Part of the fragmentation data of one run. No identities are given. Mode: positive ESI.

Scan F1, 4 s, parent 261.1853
81.071;4, 87.045;3, 95.087;6, 109.103;5, 116.054;6, 137.965;3, 149.024;27, 155.975;24, 161.134;3, 177.985;4, 205.107;3, 205.126;11, 245.228;5, 261.184;100

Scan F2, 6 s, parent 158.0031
78.998;7, 88.969;6, 90.948;11, 97.008;38, 106.992;45, 113.964;12, 116.071;8, 125.003;100, 125.961;9, 128.951;29, 131.974;13, 135.945;17, 146.961;22, 153.956;11

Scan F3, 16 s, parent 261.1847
86.872;2, 91.055;3, 95.087;4, 123.118;4, 144.086;3, 147.119;3, 149.023;24, 205.125;11, 227.194;3, 245.229;4, 248.747;3, 261.185;100

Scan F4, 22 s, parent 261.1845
81.071;3, 95.087;4, 116.054;4, 120.082;3, 127.009;3, 149.025;17, 163.113;3, 168.112;2, 183.001;2, 192.933;3, 205.125;10, 219.176;3, 245.228;4, 261.184;100

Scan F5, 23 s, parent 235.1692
81.071;6, 88.023;8, 95.087;15, 119.087;4, 121.102;5, 179.109;25, 217.197;5, 221.100;4, 235.173;100

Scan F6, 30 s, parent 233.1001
84.960;5, 85.029;5, 113.964;5, 161.012;5, 163.028;8, 187.086;45, 188.090;7, 189.044;5, 201.076;4, 207.054;15, 210.998;4, 215.089;87, 216.092;9, 233.100;100

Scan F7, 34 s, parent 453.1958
87.107;1, 120.082;2, 140.069;2, 253.069;2, 273.158;1, 279.101;1, 291.141;13, 386.029;2, 413.272;3, 453.194;100

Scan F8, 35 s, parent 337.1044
77.009;2, 97.066;4, 114.057;3, 120.082;14, 136.077;3, 274.997;3, 277.180;2, 291.079;5, 293.005;14, 313.982;11, 324.675;2, 337.104;100

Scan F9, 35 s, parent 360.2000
86.097;100, 89.061;21, 120.067;22, 120.082;54, 133.088;19, 140.070;13, 166.086;47, 185.168;16, 187.147;14, 195.122;39, 201.123;58, 215.142;21, 229.121;13, 338.859;15

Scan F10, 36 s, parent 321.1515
163.028;9, 189.046;6, 207.054;19, 233.073;18, 251.081;11, 253.066;14, 277.068;5, 277.096;87, 289.128;4, 293.000;21, 294.006;4, 303.141;50, 304.150;10, 321.152;100

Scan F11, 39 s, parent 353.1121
163.030;4, 193.039;4, 219.054;13, 237.068;5, 261.130;8, 263.080;31, 307.074;5, 307.106;100, 308.109;16

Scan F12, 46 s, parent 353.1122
219.057;9, 237.068;6, 263.080;33, 264.088;6, 307.074;6, 307.106;100, 308.109;17

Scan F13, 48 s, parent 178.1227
84.961;2, 88.022;4, 91.056;15, 98.986;7, 102.950;2, 119.051;43, 120.054;4, 121.066;3, 147.046;3, 155.977;10, 161.062;3, 172.952;7, 174.988;30, 178.125;100

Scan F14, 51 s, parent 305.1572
86.098;4, 90.978;6, 109.102;4, 177.045;6, 215.094;5, 249.043;5, 263.909;8, 273.094;100, 274.101;9, 278.988;4, 287.081;4

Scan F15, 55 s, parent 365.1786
84.969;1, 90.978;2, 120.082;2, 140.070;2, 143.127;1, 151.036;2, 239.087;11, 266.018;1, 297.097;7, 365.178;100

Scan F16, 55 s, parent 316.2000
87.045;100, 131.071;4, 149.061;8, 175.097;18, 263.151;4, 265.007;4, 270.975;25, 293.990;25, 294.871;4

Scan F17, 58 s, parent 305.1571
273.094;100, 274.102;16

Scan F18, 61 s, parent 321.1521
163.028;10, 189.043;7, 207.054;20, 233.069;23, 251.080;16, 277.095;100, 303.141;85, 304.144;13, 304.176;6, 321.152;59

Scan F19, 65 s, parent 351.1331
86.983;9, 90.978;18, 100.113;14, 107.071;9, 120.083;13, 163.030;35, 211.075;10, 219.056;21, 237.068;13, 263.080;97, 305.059;15, 307.106;100, 338.386;13

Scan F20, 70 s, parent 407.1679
89.060;84, 125.000;100, 133.086;57, 169.028;45, 177.114;9, 213.055;11, 257.080;8, 287.149;5

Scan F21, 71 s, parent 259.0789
84.046;7, 84.961;8, 86.097;20, 132.104;16, 149.025;4, 187.058;100, 188.063;8, 194.946;9, 217.963;9, 236.988;17, 237.911;8, 255.002;12

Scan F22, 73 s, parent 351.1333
149.061;3, 163.030;8, 175.029;2, 193.040;2, 207.057;9, 219.057;9, 237.067;4, 263.080;21, 264.086;3, 289.100;2, 297.801;2, 307.106;25, 333.159;2, 351.132;100

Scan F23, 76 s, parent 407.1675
82.098;4, 89.060;85, 98.985;6, 106.966;4, 125.000;100, 133.088;52, 169.026;34, 177.114;7, 202.233;4, 213.054;6, 291.257;4, 347.171;6, 350.411;4, 404.737;5

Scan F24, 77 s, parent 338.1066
79.062;5, 120.082;11, 155.017;6, 285.881;7, 314.879;7, 318.900;7, 338.107;100

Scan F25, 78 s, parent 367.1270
163.028;7, 189.046;5, 207.054;15, 233.069;27, 251.080;17, 277.095;34, 278.104;4, 321.086;5, 321.122;100, 322.125;18

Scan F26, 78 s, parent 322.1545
154.122;6, 277.096;5, 303.108;5, 303.141;100, 304.149;49, 304.179;13, 305.152;9, 322.156;30

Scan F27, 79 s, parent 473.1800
154.992;4, 313.798;4, 375.203;13, 393.209;91, 394.220;18, 438.345;5, 455.173;23, 473.177;100

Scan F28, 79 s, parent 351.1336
91.928;5, 142.181;5, 145.019;5, 149.060;5, 162.954;5, 163.030;28, 193.040;9, 207.056;15, 219.054;43, 237.065;17, 263.080;85, 289.098;7, 307.106;100, 308.114;7

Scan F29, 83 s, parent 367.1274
163.030;5, 189.043;5, 207.054;14, 233.069;21, 251.080;13, 277.096;29, 321.087;5, 321.122;100, 322.125;16

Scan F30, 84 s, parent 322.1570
303.141;100, 304.145;47, 304.178;9, 305.146;11, 322.156;28

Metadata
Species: Homo sapiens
MS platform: Q Exactive
Preparation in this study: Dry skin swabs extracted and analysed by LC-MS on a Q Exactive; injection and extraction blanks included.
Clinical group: pre rupture
Material: skin swab, left hip (dry swab)
Time: 0 days since placement
Title: Swabs from Forensics Body Decomposition Project
